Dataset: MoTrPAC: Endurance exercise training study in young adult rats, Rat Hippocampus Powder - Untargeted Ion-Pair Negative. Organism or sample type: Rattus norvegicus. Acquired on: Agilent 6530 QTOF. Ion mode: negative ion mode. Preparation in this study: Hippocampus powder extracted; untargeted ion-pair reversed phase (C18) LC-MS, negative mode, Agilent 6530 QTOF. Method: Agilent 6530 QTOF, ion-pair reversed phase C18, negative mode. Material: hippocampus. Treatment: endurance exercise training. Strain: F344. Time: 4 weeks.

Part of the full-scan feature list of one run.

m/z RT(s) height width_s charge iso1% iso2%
528.900 11 1.1e3 5 - - -
694.916 15 1.1e3 9 - - -
612.924 16 1.1e3 12 - - -
310.203 18 1.9e3 7 - - -
59.015 19 4.3e3 9 - - -
576.936 20 1.3e3 36 - - -
398.981 22 1.4e3 13 - - -
616.930 26 1.5e3 25 - - -
692.910 26 1.1e3 17 - - -
558.952 33 1.4e3 12 - - -
596.949 33 1.1e3 15 - - -
674.943 41 1.4e3 29 - - -
656.955 44 1.2e3 19 - - -
1062.019 47 4.9e3 4 - - -
1079.942 47 3.6e3 4 1 56 -
1051.944 47 3.3e3 6 - - -
940.001 47 1.8e3 6 - - -
440.969 47 1.2e3 8 - - -
710.886 47 1.1e3 6 - - -
658.939 47 1.1e3 9 - - -
1155.978 48 3.7e3 4 1 32 -
540.972 50 1.3e3 35 - - -
618.913 51 1.3e3 38 - - -
640.948 51 1.1e3 15 - - -
616.920 53 1.8e3 19 - - -
340.994 53 1.2e3 11 - - -
116.928 55 2.3e3 11 - - -
576.943 55 1.1e3 9 - - -
492.958 55 1.1e3 17 - - -
158.940 58 1.4e3 5 - - -
744.985 60 4.0e3 7 - - -
656.952 61 2.1e3 5 - - -
676.979 63 4.8e3 7 - - -
1050.940 63 4.8e3 7 1 54 82
1020.985 63 4.3e3 5 - - -
743.012 63 4.2e3 8 - - -
872.945 63 4.1e3 6 - - -
1035.965 63 3.2e3 4 - - -
365.055 63 3.0e3 7 - - -
1150.923 63 2.9e3 9 - - -
1136.951 63 2.7e3 9 - - -
551.066 63 2.1e3 7 - - -
956.957 63 1.9e3 5 - - -
968.938 64 4.3e3 6 - - -
299.022 64 4.3e3 7 - - -
937.983 64 3.4e3 4 - - -
465.039 64 3.2e3 4 - - -
970.933 64 2.7e3 5 - - -
1038.967 64 2.2e3 4 - - -
790.941 64 2.0e3 5 - - -
397.006 65 4.6e3 7 - - -
1133.947 65 3.0e3 9 - - -
886.928 65 2.0e3 5 - - -
1155.442 66 3.7e3 8 - - -
1122.428 66 3.5e3 8 - - -
950.916 66 3.3e3 8 - - -
1106.447 66 3.0e3 8 1 98 -
788.939 66 2.9e3 6 - - -
1165.934 66 2.5e3 8 - - -
578.000 66 2.4e3 5 - - -
928.026 66 2.3e3 7 - - -
782.982 67 4.9e3 8 - - -
1023.937 67 4.9e3 8 - - -
1031.929 67 4.8e3 6 - - -
1115.438 67 4.6e3 5 2 99 -
1180.408 67 4.6e3 5 2 134 -
846.020 67 4.4e3 7 - - -
1097.897 67 4.4e3 4 - - -
1171.419 67 4.1e3 6 - - -
1033.433 67 4.1e3 5 2 97 -
1047.907 67 4.0e3 4 - - -
942.864 67 3.8e3 7 - - -
1081.424 67 3.4e3 4 - - -
748.900 67 3.3e3 5 - - -
1000.916 67 3.1e3 4 - - -
1065.444 67 3.0e3 6 2 183 -
934.940 67 2.9e3 7 - - -
846.882 67 2.9e3 5 - - -
1057.456 67 2.9e3 7 1 97 -
1114.438 67 2.8e3 6 - - -
1132.424 67 2.6e3 4 - - -
1042.418 67 2.5e3 4 - - -
1147.436 67 2.5e3 7 2 212 -
1189.435 67 2.3e3 5 - - -
1146.940 68 4.8e3 9 1 109 95
1015.952 68 4.8e3 6 1 92 51
1123.987 68 4.8e3 5 - - -
983.937 68 4.6e3 7 - - -
1041.912 68 4.6e3 6 - - -
1048.899 68 4.4e3 8 1 85 -
1195.943 68 4.3e3 9 - - -
1026.874 68 4.0e3 6 - - -
982.937 68 3.9e3 5 - - -
1073.439 68 3.9e3 5 1 84 -
1130.414 68 3.7e3 5 2 214 -
1090.412 68 3.7e3 6 - - -
602.991 68 3.7e3 8 - - -
1048.964 68 3.6e3 10 1 71 -
1139.409 68 3.5e3 5 - - -
159.000 68 3.4e3 8 - - -
1017.452 68 3.4e3 5 2 73 -
799.035 68 3.2e3 7 - - -
486.036 68 3.1e3 8 - - -
1179.410 68 3.1e3 5 - - -
1124.856 68 3.0e3 6 - - -
536.958 68 3.0e3 11 - - -
1196.444 68 2.9e3 8 2 232 -
1025.443 68 2.7e3 7 2 145 -
998.916 68 2.7e3 5 - - -
1097.950 68 2.7e3 9 - - -
1032.429 68 2.5e3 5 - - -
717.029 68 2.5e3 6 - - -
1083.422 68 2.3e3 6 - - -
1091.032 68 2.2e3 8 - - -
1048.407 68 1.8e3 5 - - -
1025.995 70 4.0e3 10 - - -
286.979 74 4.0e3 5 - - -
316.117 74 3.8e3 5 - - -
242.080 74 3.1e3 4 - - -
528.107 74 3.1e3 3 - - -
278.981 74 2.6e3 7 - - -
667.230 75 4.1e3 4 - - -
653.119 75 2.4e3 6 - - -
1049.345 75 2.2e3 4 - - -
793.248 75 1.4e3 4 - - -
459.140 76 3.9e3 4 - - -
929.160 76 3.7e3 4 - - -
679.133 76 2.3e3 4 - - -
537.006 76 1.5e3 5 - - -
1099.220 76 1.2e3 4 - - -
727.232 77 2.7e3 6 - - -
993.305 77 1.2e3 6 - - -
81.954 77 1.2e3 4 - - -
601.202 78 5.0e3 4 - - -
726.216 78 4.2e3 4 - - -
466.123 78 2.7e3 6 - - -
364.093 78 2.6e3 6 - - -
394.105 78 1.4e3 4 - - -
863.341 79 1.8e3 4 - - -
628.178 79 1.3e3 5 - - -
1125.479 79 1.3e3 4 - - -
1073.394 80 3.7e3 5 1 48 24
407.201 80 2.8e3 4 - - -
519.220 80 2.6e3 4 - - -
669.341 80 2.1e3 4 - - -
476.188 80 1.4e3 4 - - -
1170.537 80 1.4e3 4 - - -
669.204 80 1.3e3 6 - - -
869.398 80 1.2e3 4 - - -
664.214 80 1.2e3 5 - - -
1079.449 81 2.9e3 6 1 60 -
277.059 81 1.9e3 4 - - -
670.267 81 1.5e3 4 - - -
634.233 81 1.4e3 4 - - -
686.237 81 1.4e3 4 - - -
589.262 82 4.9e3 3 - - -
464.248 82 4.5e3 4 - - -
283.114 82 3.0e3 5 - - -
796.285 82 2.5e3 5 - - -
676.320 82 2.4e3 4 - - -
692.293 82 2.2e3 4 - - -
561.226 82 1.7e3 3 - - -
169.062 83 2.5e3 4 - - -
265.026 84 3.1e3 3 - - -
307.074 84 2.9e3 4 - - -
448.093 84 2.2e3 4 - - -
768.283 85 3.9e3 4 - - -
909.301 85 3.6e3 4 - - -
867.254 85 3.2e3 3 - - -
1050.320 85 2.9e3 4 - - -
961.295 85 2.6e3 4 - - -
553.120 85 2.5e3 4 - - -
1030.253 85 2.0e3 5 - - -
820.281 85 1.9e3 3 - - -
633.121 85 1.6e3 4 - - -
1072.297 85 1.5e3 4 - - -
1018.223 86 5.0e3 5 - - -
422.050 86 4.2e3 11 - - -
1060.269 86 4.2e3 4 - - -
835.156 86 3.6e3 3 - - -
758.165 86 3.4e3 5 - - -
899.185 86 3.4e3 5 1 31 -
694.139 86 3.3e3 4 - - -
506.144 86 3.2e3 9 - - -
1159.241 86 3.0e3 3 1 30 -
617.148 86 2.5e3 5 - - -
1102.314 86 2.2e3 4 - - -
1056.174 86 1.9e3 5 - - -
689.210 86 1.8e3 10 - - -
1008.274 86 1.8e3 4 - - -
976.173 86 1.8e3 4 - - -
774.138 86 1.7e3 5 - - -
889.234 86 1.6e3 6 - - -
800.213 86 1.5e3 6 - - -
857.140 86 1.5e3 4 - - -
941.233 86 1.4e3 5 - - -
566.161 86 1.4e3 6 - - -
425.145 86 1.4e3 11 - - -
957.203 86 1.3e3 5 - - -
1117.197 86 1.2e3 4 - - -
486.078 87 2.6e3 13 - - -
1040.205 87 2.5e3 6 1 30 -
1181.221 87 2.1e3 5 1 45 -
1082.250 87 2.0e3 4 - - -
982.993 87 1.9e3 32 - - -
915.158 87 1.8e3 4 - - -
998.156 87 1.8e3 6 - - -
1139.177 87 1.5e3 6 1 36 -
873.112 87 1.4e3 4 - - -
1197.197 87 1.3e3 5 - - -
1098.217 87 1.3e3 4 - - -
1014.132 87 1.3e3 5 - - -
59.014 87 1.2e3 5 - - -
1050.155 88 4.8e3 15 1 35 -
951.183 88 4.0e3 8 - - -
925.105 88 3.9e3 14 - - -
1108.172 88 2.9e3 11 1 29 -
669.144 88 1.7e3 10 - - -
802.056 88 1.5e3 13 - - -
993.229 88 1.2e3 11 - - -
1062.184 88 1.1e3 6 - - -
1148.128 88 1.1e3 15 - - -
784.089 89 4.8e3 14 - - -
1092.201 89 3.5e3 13 1 41 -
971.248 89 3.2e3 8 1 29 24
1066.124 89 3.2e3 14 - - -
242.080 89 2.1e3 11 - - -
967.155 89 2.1e3 11 1 46 -
1112.266 89 2.0e3 9 1 40 -
806.070 89 1.8e3 17 - - -
973.164 89 1.4e3 12 - - -
685.118 89 1.2e3 12 - - -
627.098 90 4.6e3 16 1 21 -
1191.173 90 3.7e3 14 - - -
810.164 90 3.0e3 10 - - -
931.118 90 2.4e3 16 - - -
790.099 90 1.8e3 16 - - -
116.072 90 1.6e3 9 - - -
965.057 90 1.5e3 17 - - -
826.136 90 1.5e3 10 - - -
1110.091 90 1.5e3 17 - - -
1134.248 90 1.4e3 9 - - -
923.009 90 1.2e3 14 - - -
963.060 90 1.2e3 17 - - -
985.125 90 1.1e3 13 - - -
643.070 91 3.1e3 15 1 29 -
314.029 91 2.3e3 11 - - -
1130.153 91 2.0e3 11 - - -
1071.222 91 1.7e3 13 - - -
282.034 91 1.4e3 15 - - -
173.009 91 1.2e3 8 - - -
1128.062 91 1.1e3 15 - - -
1061.016 91 1.1e3 24 - - -
303.013 92 4.6e3 18 - - -
746.135 92 3.8e3 13 - - -
1072.136 92 2.6e3 16 1 27 -
1114.186 92 1.6e3 11 1 33 -
1084.094 92 1.6e3 10 - - -
174.042 92 1.5e3 15 - - -
989.135 92 1.3e3 8 1 51 -
822.041 92 1.1e3 16 - - -
585.051 93 3.5e3 16 - - -
1106.077 93 1.6e3 14 1 42 50
955.971 93 1.2e3 56 - - -
981.020 94 5.1e3 93 - - -
1169.192 94 4.2e3 14 1 36 -
726.070 94 3.9e3 15 1 23 -
601.022 95 3.7e3 16 - - -
460.004 95 3.6e3 17 - - -
947.088 95 2.7e3 17 - - -
1171.107 95 2.4e3 15 - - -
1126.057 95 1.2e3 16 - - -
1132.071 95 1.2e3 15 - - -
985.039 95 1.1e3 14 - - -
1149.126 96 4.2e3 13 1 34 -
986.125 96 3.9e3 13 1 29 -
883.059 96 3.6e3 16 - - -
1165.097 96 3.0e3 13 1 29 16
1024.077 96 3.0e3 14 - - -
1088.107 96 3.0e3 14 1 37 -
742.040 96 2.9e3 16 1 38 -
1187.079 96 2.7e3 11 - - -
1127.144 96 2.6e3 14 1 33 -
563.069 96 2.0e3 16 - - -
1094.119 96 1.5e3 18 1 50 -
910.139 96 1.3e3 16 - - -
618.991 96 1.2e3 10 - - -
867.088 97 4.9e3 15 - - -
1030.089 97 2.1e3 15 - - -
943.076 97 1.3e3 15 - - -
1042.045 97 1.2e3 13 - - -
901.027 97 1.2e3 15 - - -
477.971 97 1.1e3 33 - - -
1008.108 98 3.7e3 14 - - -
748.051 98 3.0e3 9 1 23 -
1046.060 98 2.9e3 14 1 35 -
927.024 98 2.0e3 9 - - -
779.993 98 1.2e3 17 - - -
239.937 99 3.0e3 15 - - -
623.004 99 3.0e3 17 - - -
905.041 99 2.9e3 14 - - -
607.034 99 2.6e3 17 - - -
318.987 99 2.1e3 19 - - -
889.071 99 1.9e3 17 - - -
786.005 99 1.7e3 13 - - -
384.094 99 1.5e3 5 - - -
1193.093 99 1.4e3 13 - - -
921.013 99 1.2e3 12 - - -
1052.074 99 1.2e3 15 - - -
764.023 100 2.6e3 17 1 33 -
1068.041 100 1.8e3 13 - - -
1084.011 100 1.4e3 13 - - -
1062.027 100 1.4e3 25 - - -
942.992 100 1.4e3 11 - - -
969.069 100 1.2e3 18 - - -
1105.997 100 1.2e3 8 - - -
801.974 100 1.2e3 13 - - -
911.055 100 1.1e3 14 - - -
383.098 101 2.8e3 9 - - -
466.014 101 1.7e3 15 - - -
770.033 101 1.5e3 11 - - -
481.987 101 1.5e3 19 - - -
1090.027 101 1.3e3 12 - - -
629.012 101 1.3e3 14 - - -
400.985 101 1.1e3 9 - - -
644.985 102 1.8e3 8 - - -
243.063 104 3.1e3 9 - - -
194.906 104 1.5e3 12 - - -
807.985 104 1.2e3 8 - - -
145.062 105 1.5e3 5 - - -
124.008 106 3.9e3 14 - - -
148.044 107 2.8e3 7 - - -
982.019 107 1.5e3 33 - - -
481.992 107 1.3e3 15 - - -
319.077 108 4.6e3 7 - - -
111.020 108 2.2e3 9 - - -
488.011 108 1.7e3 9 - - -
559.067 108 1.2e3 8 - - -
388.036 109 2.3e3 11 - - -
375.134 109 2.2e3 5 - - -
222.081 109 1.8e3 10 - - -
476.058 109 1.4e3 8 - - -
573.020 109 1.4e3 8 - - -
477.067 109 1.1e3 9 - - -
230.047 110 2.9e3 9 - - -
306.034 110 1.8e3 11 - - -
570.014 110 1.5e3 11 - - -
563.998 110 1.5e3 10 - - -
233.021 110 1.4e3 7 - - -
558.063 110 1.1e3 8 - - -
599.958 110 1.1e3 6 - - -
470.040 111 2.0e3 10 - - -
146.966 111 1.4e3 27 - - -
611.145 112 1.2e3 9 - - -
645.999 112 1.2e3 12 - - -
585.988 112 1.1e3 8 - - -
490.011 113 1.3e3 15 - - -
565.994 113 1.1e3 21 - - -
141.017 114 3.3e3 11 - - -
480.985 114 2.1e3 21 - - -
478.988 114 1.5e3 5 - - -
474.969 115 1.9e3 26 - - -
598.960 115 1.3e3 16 - - -
374.993 116 2.1e3 22 - - -
574.947 117 1.6e3 18 - - -
1039.934 117 1.2e3 18 - - -
640.966 118 1.1e3 15 - - -
581.986 118 1.1e3 10 - - -
621.001 119 1.9e3 20 - - -
482.984 119 1.1e3 23 - - -
220.008 120 1.9e3 10 - - -
375.021 120 1.7e3 10 - - -
315.002 120 1.3e3 7 - - -
654.965 120 1.2e3 5 - - -
490.993 120 1.1e3 9 - - -
720.981 120 1.1e3 10 - - -
636.988 121 1.4e3 10 - - -
590.943 121 1.3e3 9 - - -
510.936 121 1.3e3 11 - - -
332.975 121 1.1e3 10 - - -
456.997 122 2.2e3 19 - - -
638.974 122 1.9e3 21 - - -
451.039 122 1.8e3 7 - - -
561.005 122 1.4e3 9 - - -
498.982 122 1.4e3 14 - - -
473.017 122 1.3e3 8 - - -
217.032 122 1.2e3 5 - - -
496.970 122 1.2e3 14 - - -
576.940 122 1.1e3 13 - - -
416.977 122 1.1e3 14 - - -
1037.931 123 4.6e3 109 - - -
397.007 123 4.1e3 9 - - -
414.978 123 2.3e3 9 - - -
293.052 123 2.1e3 8 - - -
234.974 123 1.9e3 18 - - -
574.960 123 1.8e3 11 - - -
490.963 123 1.8e3 12 - - -
496.978 123 1.7e3 11 - - -
592.938 123 1.3e3 14 - - -
550.892 123 1.2e3 12 - - -
